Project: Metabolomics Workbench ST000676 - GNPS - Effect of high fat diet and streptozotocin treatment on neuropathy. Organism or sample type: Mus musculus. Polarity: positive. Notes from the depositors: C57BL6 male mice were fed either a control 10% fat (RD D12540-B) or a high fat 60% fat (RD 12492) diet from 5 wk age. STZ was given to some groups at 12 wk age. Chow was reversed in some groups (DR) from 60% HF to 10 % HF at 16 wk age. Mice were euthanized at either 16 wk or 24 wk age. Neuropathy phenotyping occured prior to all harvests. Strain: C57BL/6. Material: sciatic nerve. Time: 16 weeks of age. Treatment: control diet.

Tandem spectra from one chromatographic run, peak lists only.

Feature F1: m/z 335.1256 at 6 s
[128.9534, 6],[149.0212, 18],[196.9422, 6],[216.9469, 10],[256.9629, 100],[274.9754, 19],[300.2183, 6],[317.1947, 6],
[317.2037, 8],[318.1736, 17]

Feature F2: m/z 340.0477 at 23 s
[112.8964, 6],[114.8924, 5],[134.0179, 23],[176.0402, 100],[183.0006, 6],[200.0667, 6],[207.9881, 8],[242.0763, 37],
[258.0386, 16],[340.0496, 51]

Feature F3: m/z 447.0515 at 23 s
[112.8960, 97],[114.8930, 98],[116.8911, 36],[166.9540, 45],[200.0661, 44],[201.0734, 51],[306.7427, 100],[306.9057, 39],
[327.9881, 68],[364.7024, 39]

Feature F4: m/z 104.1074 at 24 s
[58.0674, 48],[59.0750, 5],[60.0831, 66],[104.1067, 100]

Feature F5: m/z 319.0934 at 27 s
[94.9304, 3],[136.9406, 30],[138.9382, 41],[218.9424, 11],[220.9016, 4],[220.9401, 21],[234.9147, 5],[236.9149, 14],
[274.9103, 5],[319.0964, 100]

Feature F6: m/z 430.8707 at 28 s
[136.9400, 74],[234.1768, 3],[234.9166, 100],[332.8937, 92],[430.8725, 25]

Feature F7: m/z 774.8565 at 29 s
[176.8757, 24],[316.9175, 55],[339.3004, 26],[389.1502, 22],[496.9054, 45],[670.9004, 100],[676.7624, 21],[676.8616, 21],
[714.8052, 38],[774.8668, 37]

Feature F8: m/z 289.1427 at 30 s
[94.9369, 3],[138.9391, 5],[229.0012, 4],[235.2024, 6],[240.1648, 8],[247.0363, 2],[254.1743, 4],[254.2288, 5],
[272.1957, 4],[289.1401, 100]

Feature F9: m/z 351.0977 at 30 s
[104.9903, 2],[136.9366, 3],[176.8717, 1],[208.0838, 2],[252.9231, 6],[269.1110, 4],[269.1480, 3],[291.0721, 1],
[305.0529, 1],[351.0977, 100]

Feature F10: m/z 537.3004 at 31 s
[317.1170, 2],[425.1237, 7],[425.1652, 2],[437.1922, 4],[453.1346, 3],[453.1693, 37],[454.1709, 4],[455.1668, 59],
[475.1388, 12],[537.3007, 100]

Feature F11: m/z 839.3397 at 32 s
[425.1352, 50],[453.1657, 100],[839.3384, 14]

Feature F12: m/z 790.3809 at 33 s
[105.0698, 4],[121.0637, 2],[267.1244, 6],[387.1792, 99],[404.2048, 75],[453.1679, 3],[605.5477, 100],[790.3786, 37]

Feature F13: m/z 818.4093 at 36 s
[119.0856, 10],[135.0801, 2],[281.1382, 5],[387.1800, 27],[404.2063, 18],[415.2120, 100],[432.2381, 59],[818.4114, 34]

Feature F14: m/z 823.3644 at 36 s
[409.1605, 23],[437.1933, 100],[453.1681, 3],[823.3647, 40]

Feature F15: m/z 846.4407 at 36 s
[119.0855, 14],[135.0802, 6],[281.1384, 14],[295.1180, 5],[397.2010, 5],[413.8930, 2],[415.2107, 100],[432.2374, 59],
[846.4408, 21]

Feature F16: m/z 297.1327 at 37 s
[105.0694, 8],[107.0910, 3],[133.0648, 100],[149.0230, 34],[150.0245, 30],[206.0914, 9],[279.1249, 7],[279.2042, 3],
[280.1608, 14],[297.1332, 44]

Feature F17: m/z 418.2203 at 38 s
[119.0857, 41],[120.0887, 41],[121.0918, 11],[122.0949, 2],[135.0791, 5],[136.0856, 4],[298.1239, 2],[400.2089, 2],
[401.2041, 4],[418.2177, 100]

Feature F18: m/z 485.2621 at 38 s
[71.0622, 33],[119.0854, 2],[245.0409, 2],[283.1723, 2],[284.1837, 6],[417.2032, 2],[440.2013, 1],[450.3533, 3],
[453.1575, 2],[485.2635, 100]

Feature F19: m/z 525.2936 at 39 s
[111.0537, 3],[111.0919, 90],[415.2119, 3],[465.1883, 3],[525.2939, 100]

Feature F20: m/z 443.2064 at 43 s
[59.0623, 4],[119.0853, 44],[135.0797, 2],[309.1313, 1],[323.1842, 1],[361.1421, 2],[383.2165, 2],[425.3024, 1],
[426.2883, 2],[443.2070, 100]

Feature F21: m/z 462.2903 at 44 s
[119.0848, 40],[120.0876, 25],[121.0915, 7],[135.0781, 11],[136.0827, 7],[282.1400, 5],[283.1422, 7],[416.2110, 15],
[417.2151, 100],[445.2151, 10]

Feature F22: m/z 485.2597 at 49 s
[71.0613, 100],[88.1130, 39],[89.1167, 6],[284.1856, 5],[325.0918, 5],[425.1355, 6],[453.1702, 5],[468.3779, 6],
[483.6913, 5],[483.7193, 5]

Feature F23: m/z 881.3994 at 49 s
[453.1685, 18],[467.1824, 100],[881.3877, 33]

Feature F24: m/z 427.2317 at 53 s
[59.0629, 21],[89.0624, 1],[119.0845, 3],[133.0831, 1],[283.1673, 1],[284.1833, 1],[410.3198, 4],[427.2314, 100]

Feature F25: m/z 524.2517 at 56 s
[331.1302, 10],[377.0897, 4],[387.1942, 7],[395.1010, 19],[433.1542, 7],[451.1640, 100],[507.2238, 8],[524.2533, 21]

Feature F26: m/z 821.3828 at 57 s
[407.1831, 81],[423.1557, 4],[437.1902, 100],[453.1635, 10],[479.2383, 10],[821.3846, 55]

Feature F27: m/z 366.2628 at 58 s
[88.0747, 3],[88.1132, 100],[279.0995, 5],[366.2648, 30]

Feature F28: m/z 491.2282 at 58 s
[59.0626, 14],[283.0978, 1],[322.1814, 1],[409.1770, 1],[429.1531, 1],[432.2169, 1],[446.2522, 1],[456.2465, 2],
[474.2607, 1],[491.2305, 100]

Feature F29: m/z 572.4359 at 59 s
[89.0614, 3],[133.0862, 4],[177.1113, 3],[230.2463, 16],[273.2420, 1],[387.2845, 3],[415.2490, 12],[513.1773, 4],
[555.4152, 14],[572.4368, 100]

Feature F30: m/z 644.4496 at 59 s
[133.0834, 2],[230.2472, 100],[365.1382, 10],[366.1401, 11],[459.2792, 5],[644.4546, 82]

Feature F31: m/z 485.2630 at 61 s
[59.0625, 35],[71.0622, 40],[88.1130, 100],[89.1168, 18],[133.0843, 13],[327.2130, 11],[328.1985, 21],[343.2140, 13],
[468.3470, 15],[468.3759, 11]

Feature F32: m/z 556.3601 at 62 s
[119.0876, 6],[257.1364, 21],[327.2057, 9],[371.2298, 18],[380.1487, 24],[397.1486, 8],[398.1595, 14],[522.2816, 15],
[539.4241, 8],[556.3613, 100]

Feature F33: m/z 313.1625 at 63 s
[91.0549, 76],[149.0230, 100],[205.0856, 30],[239.0690, 5]

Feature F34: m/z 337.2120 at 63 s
[59.0630, 65],[119.0838, 3],[133.0642, 8],[144.0941, 3],[145.0997, 2],[159.1157, 5],[187.1123, 6],[216.9477, 2],
[279.0937, 5],[337.2133, 100]

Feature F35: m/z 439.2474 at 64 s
[111.0457, 7],[119.0857, 98],[133.0630, 15],[171.0991, 3],[261.1104, 59],[263.1231, 4],[305.1755, 12],[319.1597, 4],
[379.1816, 3],[439.2484, 100]

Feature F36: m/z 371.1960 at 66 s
[59.0628, 84],[133.0649, 3],[145.0998, 3],[157.1028, 8],[185.1323, 5],[203.1406, 3],[221.1555, 4],[268.2604, 17],
[289.1498, 3],[371.1969, 100]

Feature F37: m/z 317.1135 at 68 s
[95.0878, 3],[246.2288, 6],[256.9639, 9],[263.2402, 3],[264.2386, 8],[281.2518, 9],[282.2506, 49],[299.2586, 3],
[300.2595, 28],[317.1149, 100]

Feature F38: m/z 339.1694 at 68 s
[59.0645, 13],[98.9740, 12],[158.9997, 19],[189.1279, 19],[219.0178, 26],[227.0499, 65],[256.9682, 43],[283.1093, 100],
[321.2275, 9],[339.1720, 84]

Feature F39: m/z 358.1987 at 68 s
[149.0235, 9],[173.1310, 19],[256.9639, 44],[309.1996, 10],[309.2363, 12],[313.1454, 19],[341.0941, 100],[341.2353, 14],
[341.2668, 12],[358.2025, 87]

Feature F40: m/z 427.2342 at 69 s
[59.0642, 100],[88.1138, 17],[119.0870, 43],[133.0664, 9],[134.0724, 21],[286.2353, 14],[366.9276, 9],[374.3086, 12],
[395.2061, 16],[409.2665, 15]

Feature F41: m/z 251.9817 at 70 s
[88.0207, 9],[116.0533, 15],[134.0021, 12],[148.0235, 18],[177.9735, 17],[179.1029, 6],[210.9533, 100],[228.9659, 13],
[235.1686, 32],[251.9806, 33]

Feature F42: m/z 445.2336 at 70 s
[59.0632, 16],[119.0820, 4],[315.1933, 4],[316.1814, 8],[399.2793, 5],[400.2487, 14],[428.1990, 6],[428.2296, 4],
[428.3053, 21],[445.2350, 100]

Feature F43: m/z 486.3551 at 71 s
[88.1124, 41],[119.0846, 4],[133.0660, 2],[272.2513, 2],[321.0360, 2],[399.2445, 6],[441.2214, 8],[469.2629, 6],
[469.3619, 5],[486.3549, 100]

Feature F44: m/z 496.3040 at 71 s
[100.1132, 34],[184.0718, 45],[185.0730, 30],[186.0819, 37],[197.1952, 22],[283.1778, 20],[293.1857, 23],[397.2100, 21],
[437.2117, 100],[478.3300, 36]

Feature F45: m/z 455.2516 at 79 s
[59.0636, 18],[119.0854, 14],[133.0871, 1],[263.1256, 3],[283.1747, 6],[284.1760, 2],[305.1702, 3],[373.2225, 2],
[414.2460, 2],[455.2532, 100]

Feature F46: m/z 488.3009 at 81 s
[119.0852, 19],[133.0635, 23],[135.0785, 7],[231.0996, 8],[249.1104, 43],[281.1334, 6],[309.1699, 11],[415.2086, 31],
[471.2713, 43],[488.2984, 100]

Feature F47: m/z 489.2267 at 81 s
[59.0622, 21],[119.0854, 5],[133.0633, 6],[249.1099, 9],[250.1120, 6],[309.1744, 4],[416.2146, 8],[431.1846, 4],
[472.2742, 11],[489.2233, 100]

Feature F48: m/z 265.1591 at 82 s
[121.0262, 4],[129.0715, 6],[131.0842, 22],[133.0668, 4],[145.0070, 6],[149.0226, 82],[159.0780, 41],[205.0909, 7],
[248.2355, 6],[265.1570, 100]

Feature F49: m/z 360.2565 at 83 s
[105.0344, 15],[122.0257, 24],[163.0742, 82],[214.9509, 13],[301.1375, 45],[311.2191, 25],[311.2596, 18],[342.2350, 12],
[343.1512, 17],[360.2578, 100]

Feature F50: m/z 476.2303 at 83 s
[59.0613, 4],[313.2826, 3],[375.1110, 6],[431.1750, 100],[435.1004, 4],[435.1219, 4],[441.3339, 5],[459.1902, 3],
[459.2796, 7],[476.2308, 63]

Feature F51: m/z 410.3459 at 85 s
[89.0601, 10],[133.0855, 20],[155.0111, 6],[239.1500, 75],[268.1624, 11],[350.1745, 24],[392.3085, 5],[393.2369, 19],
[393.3165, 89],[410.3442, 100]

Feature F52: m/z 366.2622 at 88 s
[88.0753, 3],[88.1131, 100],[195.1228, 8],[279.0931, 2],[349.2956, 12],[366.2669, 36]

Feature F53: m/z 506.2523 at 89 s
[105.0698, 12],[119.0482, 4],[249.1130, 12],[306.2833, 3],[365.2680, 79],[369.1684, 11],[489.2215, 100]

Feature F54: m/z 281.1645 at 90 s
[121.0262, 3],[122.0296, 4],[123.0338, 5],[149.0226, 58],[150.0257, 92],[151.0272, 100],[205.0846, 5],[206.0874, 11],
[207.0917, 22],[281.1640, 28]

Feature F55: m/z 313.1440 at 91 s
[59.0608, 4],[91.0539, 95],[149.0218, 100],[205.0867, 35],[239.0673, 11],[253.1892, 6],[253.1989, 5],[253.2173, 4],
[296.2019, 3],[313.1476, 61]

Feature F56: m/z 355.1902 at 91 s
[59.0630, 36],[119.0858, 24],[149.0197, 19],[159.1137, 43],[163.1422, 19],[199.0707, 37],[205.1189, 33],[221.1176, 16],
[273.1796, 100],[295.1826, 33]

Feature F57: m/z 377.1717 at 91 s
[159.1130, 6],[217.0510, 3],[227.1055, 3],[256.9636, 21],[274.9676, 2],[317.0256, 2],[317.1778, 4],[317.1942, 2],
[342.2693, 2],[377.1690, 100]

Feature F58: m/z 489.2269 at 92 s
[59.0622, 11],[105.0711, 11],[249.1101, 6],[369.1680, 8],[416.2014, 4],[416.2180, 4],[429.1516, 4],[472.2701, 10],
[487.6792, 4],[489.2240, 100]

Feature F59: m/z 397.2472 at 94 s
[59.0632, 52],[107.0884, 5],[119.0876, 8],[133.0639, 13],[135.0768, 5],[207.0973, 5],[263.1249, 13],[296.1888, 4],
[379.2994, 9],[397.2463, 100]

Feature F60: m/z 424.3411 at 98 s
[85.0293, 9],[89.0608, 12],[133.0857, 22],[155.0094, 4],[177.1089, 4],[239.1487, 100],[365.2583, 4],[407.2448, 5],
[407.2604, 10],[407.3377, 47]
